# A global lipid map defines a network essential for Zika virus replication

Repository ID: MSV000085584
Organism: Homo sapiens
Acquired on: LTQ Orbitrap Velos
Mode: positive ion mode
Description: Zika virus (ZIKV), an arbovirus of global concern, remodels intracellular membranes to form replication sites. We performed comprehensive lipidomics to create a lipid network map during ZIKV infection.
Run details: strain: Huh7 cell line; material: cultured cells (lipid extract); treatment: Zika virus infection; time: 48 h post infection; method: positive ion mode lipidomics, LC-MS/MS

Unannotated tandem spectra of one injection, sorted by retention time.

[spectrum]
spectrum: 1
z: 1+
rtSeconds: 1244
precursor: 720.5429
(577.598;10)
(578.651;23)
(579.542;100)

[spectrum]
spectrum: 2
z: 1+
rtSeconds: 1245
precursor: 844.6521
(658.713;3)
(659.585;20)
(703.505;100)
(762.529;5)
(785.495;3)
(786.545;93)
(826.684;2)

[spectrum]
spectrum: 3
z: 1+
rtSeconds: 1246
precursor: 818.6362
(93.070;7)
(146.982;10)
(184.073;100)
(293.289;9)
(315.159;7)
(367.320;11)
(417.925;7)
(541.066;8)
(677.550;90)
(742.012;7)

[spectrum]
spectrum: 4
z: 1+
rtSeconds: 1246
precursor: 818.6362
(184.090;2)
(633.631;17)
(677.601;100)
(759.568;12)
(760.594;23)
(775.431;3)

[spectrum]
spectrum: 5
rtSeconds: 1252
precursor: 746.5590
(184.073;81)
(185.077;9)
(265.252;4)
(266.256;5)
(267.258;2)
(603.535;8)
(604.538;12)
(605.541;100)

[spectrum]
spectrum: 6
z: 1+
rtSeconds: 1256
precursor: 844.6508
(184.096;4)
(659.686;14)
(703.658;25)
(786.612;100)

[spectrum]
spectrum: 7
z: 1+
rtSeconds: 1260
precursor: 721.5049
(184.035;29)
(185.086;4)
(309.155;3)
(566.658;6)
(577.836;7)
(578.476;36)
(579.614;33)
(580.463;100)
(597.629;5)
(609.599;5)

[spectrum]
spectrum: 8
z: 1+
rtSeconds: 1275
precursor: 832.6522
(146.981;23)
(184.073;54)
(381.456;6)
(461.046;6)
(528.344;7)
(627.516;6)
(632.151;6)
(648.568;11)
(649.575;100)
(773.570;32)

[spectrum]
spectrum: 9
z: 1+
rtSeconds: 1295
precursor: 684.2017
(149.045;30)
(221.085;48)
(225.043;28)
(281.051;18)
(285.010;17)
(341.018;100)
(355.070;72)
(359.028;81)
(400.985;17)
(429.089;45)

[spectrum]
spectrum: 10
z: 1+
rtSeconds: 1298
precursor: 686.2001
(149.045;56)
(221.084;71)
(341.018;86)
(342.018;51)
(343.016;100)
(355.070;64)
(357.068;73)
(359.028;68)
(361.026;88)
(431.087;64)

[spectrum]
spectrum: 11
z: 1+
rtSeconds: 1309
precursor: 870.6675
(478.351;11)
(532.485;4)
(560.391;3)
(586.264;4)
(685.603;49)
(785.570;100)
(786.704;3)
(810.680;26)
(811.569;18)
(812.625;52)

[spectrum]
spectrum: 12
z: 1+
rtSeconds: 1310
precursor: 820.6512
(184.065;5)
(478.329;5)
(635.604;6)
(665.402;4)
(677.822;10)
(679.487;83)
(761.538;29)
(762.563;100)
(763.211;3)
(777.509;17)

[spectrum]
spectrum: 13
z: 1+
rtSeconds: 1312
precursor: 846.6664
(146.983;8)
(184.073;100)
(201.938;8)
(478.329;17)
(487.154;6)
(506.360;9)
(663.587;9)
(705.581;11)
(717.924;7)
(786.562;7)

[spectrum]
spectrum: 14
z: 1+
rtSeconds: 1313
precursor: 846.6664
(478.470;7)
(506.410;3)
(562.358;5)
(661.811;9)
(703.831;3)
(705.628;44)
(786.640;11)
(787.683;18)
(788.672;100)
(803.684;5)

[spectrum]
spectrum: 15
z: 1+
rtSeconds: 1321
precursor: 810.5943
(146.982;100)
(184.073;4)
(265.253;3)
(467.253;6)
(605.550;49)
(627.531;70)
(751.524;21)
(810.598;7)

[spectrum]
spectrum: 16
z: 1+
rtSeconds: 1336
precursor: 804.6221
(125.000;2)
(184.073;100)
(185.077;18)
(186.078;5)
(265.252;2)
(605.550;33)

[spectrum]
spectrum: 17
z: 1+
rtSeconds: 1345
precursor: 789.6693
(184.050;100)
(185.091;20)
(186.146;5)
(745.625;3)
(746.682;4)
(770.746;3)
(771.709;5)

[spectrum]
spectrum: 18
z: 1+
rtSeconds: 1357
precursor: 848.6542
(184.067;100)
(538.529;2)
(665.691;3)
(707.643;97)
(788.677;22)
(789.666;49)
(790.673;3)

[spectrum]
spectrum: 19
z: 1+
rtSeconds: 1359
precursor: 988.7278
(646.563;45)
(808.686;8)
(821.683;12)
(903.655;6)
(906.697;11)
(907.882;9)
(929.510;11)
(970.706;100)
(971.571;9)
(972.221;7)

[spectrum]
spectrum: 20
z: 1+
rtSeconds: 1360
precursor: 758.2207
(149.045;71)
(184.073;21)
(221.084;55)
(225.043;32)
(281.051;100)
(299.062;79)
(341.018;72)
(355.070;48)
(359.029;58)
(415.037;57)

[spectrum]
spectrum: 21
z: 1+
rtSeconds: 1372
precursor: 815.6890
(184.038;100)
(185.015;26)
(186.027;8)
(629.620;3)
(630.601;20)
(691.656;4)
(756.655;2)
(757.613;3)
(772.595;3)
(797.712;16)

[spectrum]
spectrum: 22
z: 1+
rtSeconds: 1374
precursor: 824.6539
(184.019;100)
(538.442;2)
(641.662;3)
(683.612;70)
(764.663;23)
(765.638;56)

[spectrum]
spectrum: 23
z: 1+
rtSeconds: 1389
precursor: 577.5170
(135.171;6)
(151.080;4)
(165.102;4)
(239.201;23)
(247.223;12)
(265.221;53)
(313.269;14)
(321.269;14)
(503.501;5)
(577.524;100)

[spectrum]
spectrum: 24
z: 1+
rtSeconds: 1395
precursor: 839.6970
(184.017;100)
(656.595;4)
(779.610;11)
(780.579;28)
(821.657;26)

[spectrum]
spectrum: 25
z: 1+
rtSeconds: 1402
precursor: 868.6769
(184.044;100)
(630.657;5)
(648.735;4)
(683.661;6)
(792.723;39)
(808.759;4)
(809.771;4)
(810.690;34)
(868.678;32)

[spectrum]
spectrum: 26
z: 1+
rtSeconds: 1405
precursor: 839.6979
(184.001;86)
(654.485;6)
(656.663;6)
(698.640;4)
(778.713;3)
(779.595;36)
(780.568;100)
(809.925;4)
(810.666;4)
(821.676;19)

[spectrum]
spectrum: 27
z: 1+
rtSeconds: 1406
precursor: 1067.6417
(843.394;4)
(899.456;21)
(955.518;100)
(1011.580;11)

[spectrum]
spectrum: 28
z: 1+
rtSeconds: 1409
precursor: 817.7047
(184.063;100)
(185.088;25)
(186.077;9)
(774.603;3)
(799.764;12)

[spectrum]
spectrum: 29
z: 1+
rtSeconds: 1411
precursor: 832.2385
(149.045;29)
(184.073;91)
(221.084;46)
(281.051;46)
(285.009;17)
(299.062;32)
(341.018;22)
(355.070;100)
(359.028;20)
(415.036;24)

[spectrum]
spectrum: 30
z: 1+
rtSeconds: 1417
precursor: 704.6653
(184.083;46)
(185.091;8)
(579.397;48)
(628.631;52)
(644.726;17)
(646.664;100)
(684.568;10)
(686.641;61)
(687.561;25)
(688.512;8)

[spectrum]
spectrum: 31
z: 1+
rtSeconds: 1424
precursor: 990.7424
(648.726;37)
(666.791;16)
(823.769;100)
(824.796;10)
(850.771;15)
(851.487;10)
(887.775;10)
(905.819;28)
(908.545;35)
(972.753;66)

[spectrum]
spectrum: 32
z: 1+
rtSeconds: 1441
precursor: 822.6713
(184.058;100)
(548.558;2)
(763.631;3)

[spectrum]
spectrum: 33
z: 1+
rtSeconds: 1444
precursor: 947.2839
(862.140;2)
(864.684;100)
(865.706;21)
(886.355;2)
(887.905;4)
(928.781;6)
(929.838;2)

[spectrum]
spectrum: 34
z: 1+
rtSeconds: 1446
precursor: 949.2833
(531.442;3)
(713.437;5)
(837.768;22)
(838.861;10)
(863.667;100)
(864.741;80)
(866.826;21)
(867.752;26)
(888.848;4)
(889.761;9)

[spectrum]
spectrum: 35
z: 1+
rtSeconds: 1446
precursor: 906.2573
(149.045;41)
(221.085;65)
(225.043;37)
(239.095;23)
(281.051;43)
(299.062;35)
(341.018;68)
(355.070;100)
(359.029;56)
(429.089;32)

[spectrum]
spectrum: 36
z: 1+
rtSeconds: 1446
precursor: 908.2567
(149.045;70)
(184.073;50)
(221.085;99)
(225.043;52)
(281.051;56)
(299.062;51)
(341.018;77)
(355.070;100)
(357.069;64)
(359.028;65)

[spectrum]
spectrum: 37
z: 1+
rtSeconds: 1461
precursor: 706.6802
(184.169;5)
(454.265;9)
(579.395;27)
(580.398;84)
(581.468;14)
(630.677;70)
(648.631;100)
(650.485;5)
(688.678;11)
(689.567;10)

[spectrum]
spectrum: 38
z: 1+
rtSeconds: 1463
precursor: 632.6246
(252.269;13)
(253.272;10)
(264.268;100)
(265.272;87)
(266.274;19)
(282.279;26)
(283.282;22)
(284.285;5)
(613.610;7)
(614.618;7)

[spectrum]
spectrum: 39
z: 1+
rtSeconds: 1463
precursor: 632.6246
(264.257;63)
(265.224;58)
(266.213;13)
(282.219;7)
(283.258;6)
(367.326;4)
(601.562;15)
(602.612;13)
(613.606;100)
(614.579;86)

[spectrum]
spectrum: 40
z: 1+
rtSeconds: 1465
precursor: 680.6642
(396.249;8)
(423.277;4)
(473.280;6)
(604.649;49)
(620.538;7)
(622.558;100)
(624.525;4)
(644.658;8)
(662.611;58)
(663.604;9)

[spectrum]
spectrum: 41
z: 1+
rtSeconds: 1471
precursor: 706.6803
(184.163;11)
(453.201;7)
(454.317;7)
(579.368;35)
(580.361;100)
(581.372;20)
(630.612;29)
(648.551;58)
(688.687;17)
(689.519;9)

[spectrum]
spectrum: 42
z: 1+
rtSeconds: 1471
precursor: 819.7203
(184.069;100)
(185.057;24)
(186.066;9)
(801.754;11)

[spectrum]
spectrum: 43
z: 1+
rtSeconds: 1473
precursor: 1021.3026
(837.882;11)
(839.810;100)
(851.777;19)
(877.640;9)
(917.606;7)
(945.641;80)
(960.673;10)
(961.599;7)
(977.715;12)
(1003.792;8)

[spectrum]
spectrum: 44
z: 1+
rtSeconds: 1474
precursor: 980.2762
(149.045;71)
(221.084;98)
(225.043;51)
(239.095;35)
(281.051;100)
(299.062;79)
(341.018;84)
(355.070;93)
(359.028;72)
(415.037;53)

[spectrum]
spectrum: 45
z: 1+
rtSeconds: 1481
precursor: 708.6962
(409.404;100)
(437.394;24)
(465.444;41)
(493.507;56)
(521.485;31)
(603.660;40)
(648.625;27)
(650.680;93)
(690.592;81)
(691.684;45)

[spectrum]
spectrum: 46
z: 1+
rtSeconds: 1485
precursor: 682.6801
(297.325;46)
(311.339;54)
(383.342;14)
(409.465;9)
(577.562;31)
(624.666;22)
(647.739;6)
(664.071;8)
(664.681;100)
(665.587;19)

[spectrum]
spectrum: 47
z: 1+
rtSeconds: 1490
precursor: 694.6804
(551.494;7)
(597.342;13)
(618.668;79)
(634.574;6)
(635.544;9)
(636.638;100)
(650.612;5)
(658.494;13)
(676.598;92)
(677.635;17)

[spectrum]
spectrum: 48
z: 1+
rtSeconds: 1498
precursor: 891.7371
(354.852;10)
(527.645;9)
(545.910;11)
(604.867;9)
(708.665;100)
(761.949;8)
(832.653;33)
(840.517;9)
(864.521;11)
(885.979;9)

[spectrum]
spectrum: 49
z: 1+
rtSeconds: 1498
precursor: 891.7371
(609.331;9)
(637.456;3)
(708.600;8)
(806.632;4)
(809.648;5)
(823.594;4)
(831.025;3)
(832.586;100)
(833.477;3)
(891.750;67)

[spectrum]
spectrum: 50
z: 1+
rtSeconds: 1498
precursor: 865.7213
(146.982;12)
(682.647;100)
(806.640;45)

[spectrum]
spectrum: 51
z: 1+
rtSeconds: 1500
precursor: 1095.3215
(866.107;40)
(879.179;36)
(921.717;42)
(944.793;35)
(953.866;96)
(979.882;63)
(981.618;78)
(992.775;38)
(1067.637;45)
(1077.947;100)

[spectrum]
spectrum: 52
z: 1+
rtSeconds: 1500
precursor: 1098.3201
(601.623;28)
(620.493;59)
(764.635;36)
(920.879;37)
(936.553;78)
(1008.977;66)
(1030.725;100)
(1062.803;29)
(1071.300;44)
(1077.949;34)

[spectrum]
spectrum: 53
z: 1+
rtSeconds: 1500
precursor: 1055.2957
(149.045;76)
(221.084;100)
(225.043;48)
(281.051;78)
(299.061;61)
(341.018;48)
(355.070;97)
(356.070;40)
(357.068;40)
(359.029;43)

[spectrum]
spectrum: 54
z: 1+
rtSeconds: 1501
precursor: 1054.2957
(149.045;70)
(221.084;95)
(225.043;55)
(281.051;83)
(285.009;36)
(299.062;56)
(341.018;52)
(355.070;100)
(356.070;40)
(359.029;47)

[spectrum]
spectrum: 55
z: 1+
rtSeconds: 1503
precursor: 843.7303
(183.975;100)
(825.679;29)

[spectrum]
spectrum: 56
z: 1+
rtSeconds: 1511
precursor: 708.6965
(632.663;70)
(650.573;100)
(651.578;4)
(690.495;11)
(691.493;5)

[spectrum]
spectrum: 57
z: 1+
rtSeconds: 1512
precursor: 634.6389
(252.269;10)
(253.272;12)
(264.269;72)
(265.272;100)
(266.275;30)
(282.279;17)
(283.283;22)
(284.285;8)
(616.633;8)
(634.642;6)

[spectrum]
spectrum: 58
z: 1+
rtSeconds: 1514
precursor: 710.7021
(311.383;53)
(325.280;44)
(343.227;30)
(439.379;75)
(465.376;64)
(467.407;83)
(493.445;100)
(495.512;38)
(521.460;23)
(692.723;22)

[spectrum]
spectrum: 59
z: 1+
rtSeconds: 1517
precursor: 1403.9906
(432.437;21)
(575.593;28)
(577.517;34)
(825.537;55)
(826.583;33)
(851.987;33)
(852.588;29)
(853.500;31)
(854.672;24)
(1403.981;100)

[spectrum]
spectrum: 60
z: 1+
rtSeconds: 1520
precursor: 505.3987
(283.184;12)
(329.266;19)
(355.253;10)
(445.143;14)
(447.254;30)
(463.453;11)
(469.482;17)
(487.456;100)
(488.465;17)
(497.228;18)

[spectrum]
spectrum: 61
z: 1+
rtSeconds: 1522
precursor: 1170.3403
(542.295;75)
(869.097;57)
(892.782;100)
(919.638;39)
(956.950;40)
(1087.109;36)
(1111.714;25)
(1113.694;49)
(1133.271;27)
(1143.114;39)

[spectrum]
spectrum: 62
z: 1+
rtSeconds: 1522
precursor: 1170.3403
(545.580;21)
(648.611;20)
(810.163;25)
(850.148;12)
(888.757;21)
(934.427;25)
(1112.983;15)
(1134.357;28)
(1151.976;100)
(1152.675;72)

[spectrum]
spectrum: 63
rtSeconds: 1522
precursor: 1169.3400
(545.354;32)
(562.505;34)
(774.622;21)
(890.698;35)
(951.872;36)
(1024.882;34)
(1081.622;34)
(1125.722;40)
(1151.145;100)
(1152.151;44)

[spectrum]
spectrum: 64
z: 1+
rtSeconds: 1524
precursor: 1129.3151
(149.045;72)
(221.084;100)
(225.043;49)
(281.051;62)
(285.009;34)
(299.061;49)
(341.018;55)
(355.070;77)
(356.070;35)
(359.029;40)

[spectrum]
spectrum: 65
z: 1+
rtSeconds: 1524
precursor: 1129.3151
(149.045;73)
(221.084;92)
(225.043;76)
(281.051;76)
(285.010;40)
(299.062;58)
(341.019;68)
(355.070;100)
(356.070;46)
(359.028;65)

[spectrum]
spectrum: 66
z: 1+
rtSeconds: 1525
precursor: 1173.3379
(921.532;74)
(938.130;100)
(1033.377;60)
(1056.776;39)
(1091.639;68)
(1117.285;57)
(1124.939;55)
(1154.930;30)
(1161.560;33)
(1164.631;57)

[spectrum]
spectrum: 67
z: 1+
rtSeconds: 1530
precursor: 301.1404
(109.122;22)
(163.014;15)
(175.129;37)
(227.235;31)
(240.302;29)
(241.187;25)
(260.070;25)
(271.268;15)
(283.294;100)
(284.252;22)

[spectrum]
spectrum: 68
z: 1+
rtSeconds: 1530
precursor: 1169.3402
(632.685;68)
(803.521;50)
(855.701;89)
(990.112;47)
(997.336;100)
(1057.624;44)
(1107.660;81)
(1113.940;99)
(1151.977;63)
(1152.912;61)

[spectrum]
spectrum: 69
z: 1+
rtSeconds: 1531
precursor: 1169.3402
(850.769;38)
(878.583;42)
(1084.774;31)
(1088.214;64)
(1101.954;39)
(1109.240;33)
(1111.394;97)
(1114.000;100)
(1150.977;40)
(1151.856;37)

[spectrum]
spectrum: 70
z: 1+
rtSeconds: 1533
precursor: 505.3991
(266.788;11)
(311.374;10)
(420.161;15)
(423.182;11)
(445.331;19)
(446.269;12)
(447.214;28)
(463.265;11)
(487.497;100)
(488.348;32)

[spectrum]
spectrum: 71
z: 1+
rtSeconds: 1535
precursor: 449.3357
(141.058;74)
(289.128;38)
(290.259;100)
(291.214;84)
(307.170;20)
(308.241;33)
(364.279;23)
(391.198;27)
(431.388;49)
(432.404;21)

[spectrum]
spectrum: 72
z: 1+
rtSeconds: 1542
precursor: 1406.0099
(1241.806;36)
(1251.997;42)
(1256.115;28)
(1321.148;31)
(1324.143;88)
(1347.952;100)
(1359.022;30)
(1388.174;85)
(1389.179;46)
(1390.971;38)

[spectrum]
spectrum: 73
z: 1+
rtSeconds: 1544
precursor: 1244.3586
(488.362;74)
(895.918;53)
(896.841;90)
(898.932;55)
(923.789;55)
(982.749;56)
(1175.773;87)
(1182.704;55)
(1185.038;92)
(1225.133;100)

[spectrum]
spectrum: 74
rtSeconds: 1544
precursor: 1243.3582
(904.577;23)
(922.969;53)
(999.919;12)
(1001.498;14)
(1150.571;18)
(1194.714;30)
(1214.752;17)
(1225.138;100)
(1226.116;28)
(1227.128;20)

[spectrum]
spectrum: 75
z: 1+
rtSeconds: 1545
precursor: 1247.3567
(896.699;30)
(922.785;21)
(1109.662;26)
(1163.064;100)
(1179.799;18)
(1181.709;23)
(1212.462;19)
(1223.045;20)
(1230.177;30)
(1245.555;35)

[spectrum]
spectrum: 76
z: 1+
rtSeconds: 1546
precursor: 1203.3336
(280.963;50)
(325.000;14)
(341.042;47)
(342.124;12)
(355.049;74)
(356.098;28)
(429.158;100)
(430.032;63)
(503.167;52)
(504.080;36)

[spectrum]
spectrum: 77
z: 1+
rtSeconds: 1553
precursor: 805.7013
(184.074;11)
(309.158;3)
(467.407;3)
(487.552;4)
(502.790;3)
(673.506;6)
(674.723;3)
(764.630;3)
(774.085;3)
(787.585;100)

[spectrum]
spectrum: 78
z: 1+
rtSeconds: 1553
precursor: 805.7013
(551.594;3)
(620.534;5)
(719.524;6)
(720.656;4)
(723.819;6)
(745.561;4)
(746.586;10)
(747.630;10)
(787.681;100)
(788.682;35)

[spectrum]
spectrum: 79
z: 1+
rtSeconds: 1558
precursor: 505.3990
(253.104;17)
(283.111;14)
(385.113;13)
(393.368;12)
(419.884;10)
(423.297;26)
(447.135;63)
(463.165;10)
(487.494;100)
(488.527;16)

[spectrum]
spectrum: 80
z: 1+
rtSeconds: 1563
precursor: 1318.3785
(871.979;21)
(1047.849;58)
(1061.940;90)
(1236.518;38)
(1257.049;13)
(1259.036;22)
(1260.445;27)
(1280.415;100)
(1300.086;49)
(1301.827;27)

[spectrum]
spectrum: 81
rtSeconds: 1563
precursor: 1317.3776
(868.392;73)
(1191.224;39)
(1201.916;39)
(1234.639;52)
(1253.863;43)
(1259.850;37)
(1270.971;72)
(1275.227;94)
(1281.694;48)
(1298.996;100)

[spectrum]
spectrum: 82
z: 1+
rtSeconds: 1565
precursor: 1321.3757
(650.460;13)
(763.797;10)
(973.930;100)
(1013.810;75)
(1262.360;14)
(1274.638;65)

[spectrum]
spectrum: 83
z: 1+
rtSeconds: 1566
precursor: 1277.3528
(280.997;42)
(325.103;17)
(340.947;29)
(355.068;100)
(356.059;38)
(429.099;84)
(430.146;47)
(503.111;37)
(504.169;32)
(1259.777;20)

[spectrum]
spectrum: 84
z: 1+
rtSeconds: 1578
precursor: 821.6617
(515.374;4)
(539.382;5)
(541.411;6)
(543.402;10)
(567.425;31)
(569.411;26)
(593.436;9)
(595.445;10)
(621.466;3)
(821.657;100)

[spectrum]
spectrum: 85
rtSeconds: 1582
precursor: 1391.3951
(773.708;65)
(1023.811;53)
(1026.530;86)
(1230.981;54)
(1326.172;100)
(1330.989;85)
(1331.727;62)
(1338.839;52)
(1355.880;49)
(1373.986;100)

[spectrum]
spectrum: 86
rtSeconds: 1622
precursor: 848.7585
(547.507;22)
(548.478;66)
(549.453;70)
(551.464;4)
(575.618;27)
(576.525;87)
(577.468;100)
(604.569;7)
(605.532;10)
(831.680;49)

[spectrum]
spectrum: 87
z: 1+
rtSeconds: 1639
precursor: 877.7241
(571.460;18)
(595.485;20)
(596.517;3)
(597.470;9)
(599.516;7)
(621.497;16)
(623.510;12)
(625.514;8)
(649.508;7)
(877.716;100)

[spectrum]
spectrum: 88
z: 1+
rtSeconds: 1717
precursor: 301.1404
(133.157;25)
(171.068;24)
(175.197;19)
(189.121;64)
(203.256;25)
(217.266;60)
(231.253;19)
(243.185;33)
(245.096;60)
(283.241;100)

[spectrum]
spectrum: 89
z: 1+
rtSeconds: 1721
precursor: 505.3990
(339.332;28)
(355.337;29)
(421.500;24)
(423.440;46)
(445.442;58)
(447.205;100)
(463.374;48)
(488.466;90)
(496.015;28)
(497.348;72)

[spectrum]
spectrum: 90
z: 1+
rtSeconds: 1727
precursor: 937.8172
(571.438;8)
(599.497;9)
(625.503;6)
(627.528;12)
(653.543;11)
(655.543;26)
(656.536;5)
(681.560;14)
(683.570;6)
(937.827;100)

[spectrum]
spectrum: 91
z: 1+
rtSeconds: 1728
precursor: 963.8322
(569.517;10)
(597.557;35)
(599.588;13)
(625.577;33)
(653.627;15)
(681.686;100)
(682.655;29)
(707.664;21)
(709.697;47)
(710.676;15)

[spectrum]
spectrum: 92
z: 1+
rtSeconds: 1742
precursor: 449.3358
(99.087;22)
(141.128;100)
(142.092;56)
(289.275;43)
(290.167;68)
(291.268;55)
(309.252;45)
(391.342;23)
(431.459;25)
(432.411;27)

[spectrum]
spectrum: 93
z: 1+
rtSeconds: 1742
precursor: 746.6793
(139.036;7)
(150.050;9)
(184.073;100)
(283.998;9)
(302.773;9)
(384.054;9)
(545.740;8)
(654.353;8)
(656.740;9)
(688.544;8)

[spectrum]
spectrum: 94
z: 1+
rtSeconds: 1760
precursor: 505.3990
(355.206;25)
(420.349;27)
(429.303;21)
(432.182;26)
(437.265;45)
(445.280;24)
(447.106;70)
(463.288;39)
(478.392;23)
(487.454;100)

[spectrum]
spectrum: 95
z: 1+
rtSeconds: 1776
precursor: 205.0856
(90.037;28)
(145.983;47)
(146.913;47)
(159.998;100)
(162.127;50)
(163.908;30)
(175.988;29)
(188.094;34)

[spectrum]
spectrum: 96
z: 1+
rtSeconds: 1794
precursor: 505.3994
(327.290;16)
(420.701;25)
(423.301;34)
(437.103;32)
(438.217;18)
(445.259;28)
(447.276;100)
(463.296;26)
(487.260;37)
(488.377;45)

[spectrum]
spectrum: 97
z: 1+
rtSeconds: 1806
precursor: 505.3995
(356.286;36)
(437.148;36)
(445.255;26)
(447.175;96)
(463.230;49)
(487.539;38)
(488.422;25)
(489.154;33)
(496.923;26)
(505.396;100)

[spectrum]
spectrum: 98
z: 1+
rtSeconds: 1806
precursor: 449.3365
(141.120;72)
(142.162;36)
(289.260;29)
(290.190;100)
(291.190;58)
(308.074;30)
(380.906;45)
(391.336;32)
(413.343;27)
(431.407;45)

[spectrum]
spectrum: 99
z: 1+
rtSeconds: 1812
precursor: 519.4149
(437.120;58)
(451.112;100)
(452.029;28)
(458.742;22)
(459.415;24)
(461.124;87)
(461.988;20)
(477.109;64)
(501.490;94)
(502.385;29)

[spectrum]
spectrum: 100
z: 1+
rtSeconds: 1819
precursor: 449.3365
(141.122;90)
(142.175;71)
(289.356;35)
(291.250;73)
(308.253;24)
(309.237;30)
(367.183;24)
(381.074;100)
(391.136;73)
(431.347;52)
